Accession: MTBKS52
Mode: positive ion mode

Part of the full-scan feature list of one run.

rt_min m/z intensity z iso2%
2.23 130.001 2.0e0 - -
2.26 186.966 2.4e1 - -
2.26 145.938 1.3e1 - -
2.26 112.966 1.0e1 - -
2.26 132.099 5.1e0 - -
2.27 160.079 2.7e1 - -
2.27 159.967 8.1e0 - -
2.27 100.513 6.1e0 - -
2.29 100.019 2.0e0 - -
2.30 538.129 2.2e1 - -
2.31 142.971 9.1e0 - -
2.32 114.973 1.2e1 - -
2.33 156.970 1.1e1 - -
2.33 102.092 6.1e0 - -
2.34 297.073 4.1e0 - -
2.35 102.015 8.1e0 - -
2.35 110.024 3.0e0 - -
2.36 169.985 5.8e0 - -
2.36 139.015 3.9e0 - -
2.36 152.058 3.0e0 - -
2.38 155.971 3.0e0 - -
2.38 110.017 6.1e0 - -
2.39 186.960 2.0e1 - -
2.39 271.078 1.6e1 - -
2.39 158.005 1.2e1 - -
2.39 100.511 6.1e0 - -
2.40 182.974 5.1e0 - -
2.42 121.084 8.1e0 - -
2.43 102.089 3.0e0 - -
2.43 184.069 2.0e0 - -
2.46 170.061 4.1e0 - -
2.48 130.006 5.1e0 - -
2.50 112.959 1.0e1 - -
2.50 156.971 6.1e0 - -
2.50 130.053 2.0e0 - -
2.51 143.959 6.2e0 - -
2.52 195.127 4.1e0 - -
2.53 139.020 4.1e0 - -
2.55 103.059 2.9e1 - -
2.55 182.980 5.1e0 - -
